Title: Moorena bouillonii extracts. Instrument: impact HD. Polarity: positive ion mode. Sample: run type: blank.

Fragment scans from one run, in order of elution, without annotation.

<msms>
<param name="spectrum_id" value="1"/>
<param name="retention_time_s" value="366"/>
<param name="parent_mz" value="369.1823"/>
<peak_list>
<pt Mz="123.017" intensity="999"/>
<pt Mz="324.319" intensity="754"/>
<pt Mz="367.163" intensity="607"/>
</peak_list>
</msms>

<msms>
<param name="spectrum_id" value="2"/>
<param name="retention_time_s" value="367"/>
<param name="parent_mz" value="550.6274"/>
<peak_list>
<pt Mz="109.074" intensity="48"/>
<pt Mz="277.135" intensity="37"/>
<pt Mz="298.337" intensity="39"/>
<pt Mz="548.493" intensity="49"/>
<pt Mz="550.626" intensity="999"/>
</peak_list>
</msms>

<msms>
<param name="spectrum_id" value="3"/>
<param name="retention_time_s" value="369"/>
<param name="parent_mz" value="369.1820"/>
<peak_list>
<pt Mz="209.062" intensity="486"/>
<pt Mz="237.092" intensity="539"/>
<pt Mz="284.998" intensity="999"/>
<pt Mz="367.237" intensity="653"/>
<pt Mz="369.181" intensity="646"/>
</peak_list>
</msms>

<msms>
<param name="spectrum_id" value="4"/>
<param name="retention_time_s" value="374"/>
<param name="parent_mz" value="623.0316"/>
<peak_list>
<pt Mz="331.944" intensity="107"/>
<pt Mz="393.964" intensity="193"/>
<pt Mz="413.971" intensity="111"/>
<pt Mz="415.967" intensity="125"/>
<pt Mz="455.983" intensity="158"/>
<pt Mz="475.990" intensity="188"/>
<pt Mz="477.986" intensity="315"/>
<pt Mz="540.004" intensity="856"/>
<pt Mz="558.016" intensity="262"/>
<pt Mz="623.032" intensity="999"/>
</peak_list>
</msms>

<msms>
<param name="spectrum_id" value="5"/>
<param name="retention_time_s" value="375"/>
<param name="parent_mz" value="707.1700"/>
<peak_list>
<pt Mz="223.046" intensity="70"/>
<pt Mz="224.048" intensity="58"/>
<pt Mz="299.051" intensity="70"/>
<pt Mz="300.057" intensity="65"/>
<pt Mz="357.061" intensity="161"/>
<pt Mz="360.025" intensity="58"/>
<pt Mz="361.017" intensity="71"/>
<pt Mz="704.636" intensity="89"/>
<pt Mz="705.649" intensity="66"/>
<pt Mz="707.170" intensity="999"/>
</peak_list>
</msms>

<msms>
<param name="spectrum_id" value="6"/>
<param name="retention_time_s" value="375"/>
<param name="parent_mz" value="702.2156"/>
<peak_list>
<pt Mz="223.046" intensity="320"/>
<pt Mz="284.999" intensity="249"/>
<pt Mz="299.049" intensity="325"/>
<pt Mz="300.053" intensity="179"/>
<pt Mz="355.061" intensity="999"/>
<pt Mz="356.062" intensity="419"/>
<pt Mz="357.058" intensity="198"/>
<pt Mz="359.019" intensity="613"/>
<pt Mz="371.092" intensity="251"/>
<pt Mz="429.083" intensity="210"/>
</peak_list>
</msms>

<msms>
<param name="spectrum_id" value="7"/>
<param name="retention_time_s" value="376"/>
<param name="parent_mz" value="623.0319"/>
<peak_list>
<pt Mz="393.964" intensity="190"/>
<pt Mz="413.971" intensity="124"/>
<pt Mz="415.967" intensity="130"/>
<pt Mz="455.984" intensity="163"/>
<pt Mz="475.990" intensity="189"/>
<pt Mz="477.985" intensity="328"/>
<pt Mz="540.004" intensity="831"/>
<pt Mz="541.007" intensity="102"/>
<pt Mz="558.015" intensity="279"/>
<pt Mz="623.032" intensity="999"/>
</peak_list>
</msms>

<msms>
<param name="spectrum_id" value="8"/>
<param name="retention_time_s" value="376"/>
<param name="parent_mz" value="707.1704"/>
<peak_list>
<pt Mz="223.048" intensity="57"/>
<pt Mz="225.041" intensity="51"/>
<pt Mz="299.050" intensity="68"/>
<pt Mz="355.062" intensity="109"/>
<pt Mz="357.057" intensity="107"/>
<pt Mz="358.059" intensity="54"/>
<pt Mz="360.020" intensity="53"/>
<pt Mz="361.017" intensity="65"/>
<pt Mz="431.079" intensity="66"/>
<pt Mz="707.170" intensity="999"/>
</peak_list>
</msms>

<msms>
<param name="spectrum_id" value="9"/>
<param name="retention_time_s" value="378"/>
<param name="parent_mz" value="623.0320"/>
<peak_list>
<pt Mz="393.964" intensity="195"/>
<pt Mz="413.971" intensity="121"/>
<pt Mz="415.967" intensity="109"/>
<pt Mz="455.983" intensity="172"/>
<pt Mz="475.990" intensity="205"/>
<pt Mz="477.985" intensity="333"/>
<pt Mz="540.005" intensity="843"/>
<pt Mz="541.007" intensity="109"/>
<pt Mz="558.016" intensity="296"/>
<pt Mz="623.032" intensity="999"/>
</peak_list>
</msms>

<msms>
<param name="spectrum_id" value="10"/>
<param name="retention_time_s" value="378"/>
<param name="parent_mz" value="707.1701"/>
<peak_list>
<pt Mz="223.047" intensity="55"/>
<pt Mz="284.998" intensity="45"/>
<pt Mz="299.051" intensity="69"/>
<pt Mz="301.047" intensity="65"/>
<pt Mz="355.061" intensity="124"/>
<pt Mz="356.062" intensity="78"/>
<pt Mz="357.059" intensity="120"/>
<pt Mz="359.019" intensity="46"/>
<pt Mz="361.019" intensity="72"/>
<pt Mz="707.171" intensity="999"/>
</peak_list>
</msms>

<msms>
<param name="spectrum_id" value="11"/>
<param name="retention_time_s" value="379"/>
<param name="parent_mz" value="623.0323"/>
<peak_list>
<pt Mz="393.965" intensity="185"/>
<pt Mz="413.970" intensity="115"/>
<pt Mz="415.966" intensity="117"/>
<pt Mz="455.983" intensity="163"/>
<pt Mz="475.990" intensity="187"/>
<pt Mz="477.986" intensity="335"/>
<pt Mz="540.004" intensity="845"/>
<pt Mz="541.007" intensity="111"/>
<pt Mz="558.015" intensity="280"/>
<pt Mz="623.032" intensity="999"/>
</peak_list>
</msms>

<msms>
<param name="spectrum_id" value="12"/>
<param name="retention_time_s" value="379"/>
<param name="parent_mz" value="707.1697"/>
<peak_list>
<pt Mz="225.043" intensity="53"/>
<pt Mz="284.996" intensity="54"/>
<pt Mz="299.050" intensity="107"/>
<pt Mz="301.047" intensity="70"/>
<pt Mz="355.061" intensity="90"/>
<pt Mz="356.061" intensity="91"/>
<pt Mz="357.058" intensity="148"/>
<pt Mz="361.017" intensity="78"/>
<pt Mz="431.087" intensity="50"/>
<pt Mz="707.171" intensity="999"/>
</peak_list>
</msms>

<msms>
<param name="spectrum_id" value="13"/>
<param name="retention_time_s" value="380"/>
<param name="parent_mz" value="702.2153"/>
<peak_list>
<pt Mz="223.046" intensity="466"/>
<pt Mz="225.027" intensity="240"/>
<pt Mz="284.996" intensity="294"/>
<pt Mz="299.050" intensity="417"/>
<pt Mz="300.051" intensity="224"/>
<pt Mz="355.062" intensity="999"/>
<pt Mz="356.060" intensity="514"/>
<pt Mz="357.058" intensity="238"/>
<pt Mz="359.020" intensity="443"/>
<pt Mz="429.083" intensity="243"/>
</peak_list>
</msms>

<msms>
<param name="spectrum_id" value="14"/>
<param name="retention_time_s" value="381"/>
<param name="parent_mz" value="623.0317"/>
<peak_list>
<pt Mz="331.945" intensity="107"/>
<pt Mz="393.964" intensity="189"/>
<pt Mz="413.970" intensity="112"/>
<pt Mz="415.967" intensity="99"/>
<pt Mz="455.983" intensity="159"/>
<pt Mz="475.990" intensity="195"/>
<pt Mz="477.986" intensity="328"/>
<pt Mz="540.004" intensity="815"/>
<pt Mz="558.015" intensity="262"/>
<pt Mz="623.032" intensity="999"/>
</peak_list>
</msms>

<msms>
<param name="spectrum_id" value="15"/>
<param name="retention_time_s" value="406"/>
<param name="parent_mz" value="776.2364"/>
<peak_list>
<pt Mz="223.047" intensity="505"/>
<pt Mz="281.042" intensity="198"/>
<pt Mz="284.996" intensity="263"/>
<pt Mz="299.051" intensity="455"/>
<pt Mz="355.062" intensity="999"/>
<pt Mz="356.064" intensity="401"/>
<pt Mz="357.062" intensity="316"/>
<pt Mz="359.019" intensity="386"/>
<pt Mz="371.095" intensity="401"/>
<pt Mz="429.084" intensity="261"/>
</peak_list>
</msms>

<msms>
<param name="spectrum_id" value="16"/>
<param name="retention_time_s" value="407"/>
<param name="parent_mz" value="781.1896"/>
<peak_list>
<pt Mz="223.047" intensity="83"/>
<pt Mz="281.038" intensity="64"/>
<pt Mz="299.052" intensity="117"/>
<pt Mz="355.064" intensity="165"/>
<pt Mz="356.061" intensity="148"/>
<pt Mz="357.059" intensity="175"/>
<pt Mz="359.021" intensity="93"/>
<pt Mz="361.017" intensity="74"/>
<pt Mz="372.093" intensity="69"/>
<pt Mz="781.189" intensity="999"/>
</peak_list>
</msms>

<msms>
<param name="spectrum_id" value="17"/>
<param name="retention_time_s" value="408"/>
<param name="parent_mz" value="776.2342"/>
<peak_list>
<pt Mz="223.047" intensity="397"/>
<pt Mz="284.997" intensity="260"/>
<pt Mz="299.051" intensity="607"/>
<pt Mz="300.052" intensity="148"/>
<pt Mz="355.061" intensity="999"/>
<pt Mz="356.063" intensity="372"/>
<pt Mz="357.058" intensity="167"/>
<pt Mz="359.021" intensity="323"/>
<pt Mz="371.093" intensity="270"/>
<pt Mz="429.083" intensity="252"/>
</peak_list>
</msms>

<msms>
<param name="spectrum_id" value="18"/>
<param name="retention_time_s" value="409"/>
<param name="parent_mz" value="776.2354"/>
<peak_list>
<pt Mz="223.047" intensity="310"/>
<pt Mz="225.027" intensity="154"/>
<pt Mz="284.999" intensity="252"/>
<pt Mz="299.051" intensity="470"/>
<pt Mz="355.062" intensity="999"/>
<pt Mz="356.062" intensity="307"/>
<pt Mz="357.059" intensity="202"/>
<pt Mz="359.020" intensity="411"/>
<pt Mz="371.093" intensity="298"/>
<pt Mz="429.084" intensity="185"/>
</peak_list>
</msms>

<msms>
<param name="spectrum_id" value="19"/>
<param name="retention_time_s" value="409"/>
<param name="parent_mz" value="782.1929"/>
<peak_list>
<pt Mz="223.048" intensity="77"/>
<pt Mz="299.056" intensity="70"/>
<pt Mz="301.047" intensity="68"/>
<pt Mz="355.065" intensity="55"/>
<pt Mz="356.062" intensity="128"/>
<pt Mz="357.058" intensity="124"/>
<pt Mz="358.061" intensity="49"/>
<pt Mz="361.017" intensity="64"/>
<pt Mz="373.091" intensity="79"/>
<pt Mz="782.189" intensity="999"/>
</peak_list>
</msms>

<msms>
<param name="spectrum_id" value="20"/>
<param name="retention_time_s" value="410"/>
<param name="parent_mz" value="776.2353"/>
<peak_list>
<pt Mz="223.047" intensity="308"/>
<pt Mz="281.039" intensity="129"/>
<pt Mz="284.997" intensity="215"/>
<pt Mz="299.052" intensity="469"/>
<pt Mz="355.061" intensity="999"/>
<pt Mz="356.061" intensity="314"/>
<pt Mz="357.062" intensity="152"/>
<pt Mz="359.018" intensity="410"/>
<pt Mz="371.094" intensity="366"/>
<pt Mz="429.086" intensity="138"/>
</peak_list>
</msms>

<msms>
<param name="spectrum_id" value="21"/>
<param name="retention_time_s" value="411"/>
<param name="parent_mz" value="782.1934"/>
<peak_list>
<pt Mz="284.800" intensity="149"/>
<pt Mz="299.056" intensity="104"/>
<pt Mz="301.047" intensity="113"/>
<pt Mz="355.063" intensity="98"/>
<pt Mz="356.060" intensity="113"/>
<pt Mz="357.059" intensity="97"/>
<pt Mz="361.022" intensity="113"/>
<pt Mz="372.091" intensity="91"/>
<pt Mz="782.191" intensity="999"/>
</peak_list>
</msms>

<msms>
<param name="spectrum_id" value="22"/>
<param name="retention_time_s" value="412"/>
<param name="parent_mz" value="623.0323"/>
<peak_list>
<pt Mz="393.964" intensity="199"/>
<pt Mz="413.972" intensity="119"/>
<pt Mz="415.966" intensity="120"/>
<pt Mz="455.983" intensity="167"/>
<pt Mz="475.989" intensity="208"/>
<pt Mz="477.986" intensity="333"/>
<pt Mz="540.004" intensity="859"/>
<pt Mz="541.007" intensity="112"/>
<pt Mz="558.015" intensity="281"/>
<pt Mz="623.032" intensity="999"/>
</peak_list>
</msms>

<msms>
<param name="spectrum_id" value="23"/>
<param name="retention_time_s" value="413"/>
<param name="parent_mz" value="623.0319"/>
<peak_list>
<pt Mz="393.964" intensity="186"/>
<pt Mz="413.971" intensity="132"/>
<pt Mz="415.967" intensity="116"/>
<pt Mz="455.983" intensity="173"/>
<pt Mz="475.989" intensity="197"/>
<pt Mz="477.986" intensity="317"/>
<pt Mz="540.004" intensity="859"/>
<pt Mz="541.005" intensity="94"/>
<pt Mz="558.015" intensity="247"/>
<pt Mz="623.032" intensity="999"/>
</peak_list>
</msms>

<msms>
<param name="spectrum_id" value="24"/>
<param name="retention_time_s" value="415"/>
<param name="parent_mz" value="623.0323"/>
<peak_list>
<pt Mz="331.944" intensity="106"/>
<pt Mz="393.964" intensity="209"/>
<pt Mz="413.972" intensity="126"/>
<pt Mz="415.966" intensity="126"/>
<pt Mz="455.983" intensity="185"/>
<pt Mz="475.990" intensity="193"/>
<pt Mz="477.986" intensity="333"/>
<pt Mz="540.004" intensity="855"/>
<pt Mz="558.015" intensity="282"/>
<pt Mz="623.032" intensity="999"/>
</peak_list>
</msms>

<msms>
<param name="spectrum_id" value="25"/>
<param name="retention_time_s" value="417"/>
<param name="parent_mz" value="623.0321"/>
<peak_list>
<pt Mz="393.965" intensity="191"/>
<pt Mz="413.971" intensity="129"/>
<pt Mz="415.966" intensity="105"/>
<pt Mz="455.983" intensity="165"/>
<pt Mz="475.989" intensity="190"/>
<pt Mz="477.985" intensity="318"/>
<pt Mz="540.004" intensity="811"/>
<pt Mz="541.007" intensity="92"/>
<pt Mz="558.015" intensity="253"/>
<pt Mz="623.032" intensity="999"/>
</peak_list>
</msms>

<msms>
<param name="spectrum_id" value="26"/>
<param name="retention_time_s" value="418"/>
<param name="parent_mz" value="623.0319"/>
<peak_list>
<pt Mz="393.964" intensity="200"/>
<pt Mz="413.971" intensity="123"/>
<pt Mz="415.966" intensity="116"/>
<pt Mz="455.983" intensity="187"/>
<pt Mz="475.989" intensity="193"/>
<pt Mz="477.986" intensity="332"/>
<pt Mz="540.004" intensity="837"/>
<pt Mz="541.007" intensity="107"/>
<pt Mz="558.016" intensity="261"/>
<pt Mz="623.032" intensity="999"/>
</peak_list>
</msms>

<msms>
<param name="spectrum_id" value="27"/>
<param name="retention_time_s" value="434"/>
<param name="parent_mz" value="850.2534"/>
<peak_list>
<pt Mz="223.048" intensity="217"/>
<pt Mz="284.997" intensity="133"/>
<pt Mz="299.049" intensity="385"/>
<pt Mz="355.061" intensity="999"/>
<pt Mz="356.063" intensity="357"/>
<pt Mz="357.059" intensity="153"/>
<pt Mz="359.020" intensity="321"/>
<pt Mz="371.093" intensity="430"/>
<pt Mz="372.092" intensity="129"/>
<pt Mz="429.085" intensity="266"/>
</peak_list>
</msms>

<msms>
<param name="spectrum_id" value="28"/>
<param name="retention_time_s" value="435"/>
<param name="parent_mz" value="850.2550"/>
<peak_list>
<pt Mz="223.048" intensity="180"/>
<pt Mz="285.001" intensity="124"/>
<pt Mz="299.051" intensity="297"/>
<pt Mz="355.062" intensity="999"/>
<pt Mz="356.063" intensity="296"/>
<pt Mz="357.060" intensity="175"/>
<pt Mz="359.020" intensity="289"/>
<pt Mz="371.093" intensity="324"/>
<pt Mz="429.082" intensity="247"/>
<pt Mz="445.115" intensity="140"/>
</peak_list>
</msms>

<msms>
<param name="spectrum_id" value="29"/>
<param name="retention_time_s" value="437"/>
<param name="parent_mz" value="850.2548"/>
<peak_list>
<pt Mz="223.048" intensity="233"/>
<pt Mz="284.998" intensity="170"/>
<pt Mz="299.050" intensity="342"/>
<pt Mz="355.061" intensity="999"/>
<pt Mz="356.062" intensity="333"/>
<pt Mz="357.059" intensity="199"/>
<pt Mz="359.021" intensity="341"/>
<pt Mz="371.092" intensity="378"/>
<pt Mz="372.095" intensity="157"/>
<pt Mz="429.083" intensity="236"/>
</peak_list>
</msms>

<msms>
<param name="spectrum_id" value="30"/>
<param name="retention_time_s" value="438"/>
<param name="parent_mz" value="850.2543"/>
<peak_list>
<pt Mz="223.048" intensity="172"/>
<pt Mz="284.997" intensity="179"/>
<pt Mz="299.052" intensity="354"/>
<pt Mz="355.061" intensity="999"/>
<pt Mz="356.061" intensity="290"/>
<pt Mz="357.059" intensity="161"/>
<pt Mz="359.021" intensity="279"/>
<pt Mz="360.021" intensity="164"/>
<pt Mz="371.092" intensity="347"/>
<pt Mz="429.085" intensity="257"/>
</peak_list>
</msms>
